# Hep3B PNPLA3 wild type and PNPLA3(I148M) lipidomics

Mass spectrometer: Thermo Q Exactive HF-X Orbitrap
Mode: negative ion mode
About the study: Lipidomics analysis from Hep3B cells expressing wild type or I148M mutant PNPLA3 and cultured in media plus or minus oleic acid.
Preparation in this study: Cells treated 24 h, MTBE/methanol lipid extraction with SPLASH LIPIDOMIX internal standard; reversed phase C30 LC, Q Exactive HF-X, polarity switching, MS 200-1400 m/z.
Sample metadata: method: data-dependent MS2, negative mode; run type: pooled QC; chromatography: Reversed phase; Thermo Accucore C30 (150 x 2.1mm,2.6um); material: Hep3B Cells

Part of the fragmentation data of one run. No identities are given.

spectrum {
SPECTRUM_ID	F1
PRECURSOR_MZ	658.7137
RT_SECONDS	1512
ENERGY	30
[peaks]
* [162.8111] 239
* [182.0349] 211
* [190.9273] 243
* [214.8926] 999
* [254.0274] 267
* [259.1214] 241
* [315.2371] 256
* [520.8112] 295
}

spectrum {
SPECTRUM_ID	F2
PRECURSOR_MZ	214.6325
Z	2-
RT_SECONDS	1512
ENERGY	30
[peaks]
* [52.2901] 734
* [53.8245] 558
* [57.6296] 684
* [57.9183] 636
* [85.4381] 775
* [105.4758] 590
* [114.8181] 633
* [121.7613] 580
* [153.2790] 616
* [168.8336] 675
* [169.0426] 681
* [198.5117] 672
* [241.0360] 743
* [302.8251] 999
* [339.4430] 658
}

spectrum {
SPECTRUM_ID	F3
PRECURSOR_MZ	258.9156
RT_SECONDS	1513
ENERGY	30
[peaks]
* [60.0308] 805
* [85.9901] 949
* [146.9369] 958
* [237.9278] 999
}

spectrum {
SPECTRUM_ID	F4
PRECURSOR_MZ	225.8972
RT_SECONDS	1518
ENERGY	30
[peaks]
* [60.0418] 377
* [60.0877] 439
* [64.0904] 430
* [75.9361] 393
* [122.1538] 472
* [123.1376] 393
* [123.9010] 999
* [200.9344] 365
* [206.1550] 411
}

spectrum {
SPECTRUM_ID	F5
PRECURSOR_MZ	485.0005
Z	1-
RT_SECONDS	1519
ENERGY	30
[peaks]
* [64.0056] 379
* [74.0567] 422
* [86.8739] 459
* [124.0312] 506
* [211.0708] 914
* [235.9552] 502
* [280.7957] 458
* [318.2122] 454
* [377.0366] 999
* [405.9527] 515
* [408.9928] 419
* [465.8454] 420
}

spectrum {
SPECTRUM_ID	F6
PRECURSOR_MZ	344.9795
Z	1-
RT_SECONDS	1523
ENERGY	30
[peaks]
* [158.9309] 488
* [162.1178] 475
* [184.2165] 558
* [234.2956] 511
* [280.9836] 999
* [332.2418] 560
}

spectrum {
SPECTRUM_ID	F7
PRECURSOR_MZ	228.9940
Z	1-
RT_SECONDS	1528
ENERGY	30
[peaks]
* [68.9946] 82
* [112.9845] 999
* [153.9245] 64
* [182.9879] 437
}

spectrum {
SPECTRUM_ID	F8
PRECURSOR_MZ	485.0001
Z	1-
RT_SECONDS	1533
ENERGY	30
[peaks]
* [187.1787] 617
* [211.0680] 999
* [211.0856] 774
* [265.2228] 488
* [302.8334] 765
* [337.0949] 507
* [358.7069] 538
* [377.0339] 755
* [460.9876] 483
}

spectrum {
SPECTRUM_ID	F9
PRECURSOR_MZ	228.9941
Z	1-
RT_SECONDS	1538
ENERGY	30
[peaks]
* [51.9608] 55
* [68.9946] 133
* [75.0680] 57
* [84.9894] 59
* [89.9539] 54
* [112.9845] 999
* [155.0324] 69
* [182.9879] 443
}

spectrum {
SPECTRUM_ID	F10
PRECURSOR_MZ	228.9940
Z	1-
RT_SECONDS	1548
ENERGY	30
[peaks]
* [68.9946] 96
* [69.9909] 51
* [106.0080] 49
* [112.9845] 999
* [132.9909] 65
* [182.9877] 537
}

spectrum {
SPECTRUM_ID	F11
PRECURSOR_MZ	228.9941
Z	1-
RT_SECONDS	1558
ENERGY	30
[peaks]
* [64.9183] 44
* [68.9946] 71
* [74.0444] 42
* [112.9845] 999
* [132.9909] 51
* [137.1403] 49
* [182.9879] 535
* [194.0132] 41
}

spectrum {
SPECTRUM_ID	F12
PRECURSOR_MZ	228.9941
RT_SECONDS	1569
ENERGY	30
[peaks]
* [51.6755] 47
* [68.9947] 68
* [83.5034] 52
* [91.3658] 49
* [112.9845] 999
* [177.3174] 48
* [182.9877] 493
* [209.6533] 44
* [214.4583] 50
* [214.6369] 57
* [214.6478] 127
* [214.6579] 46
}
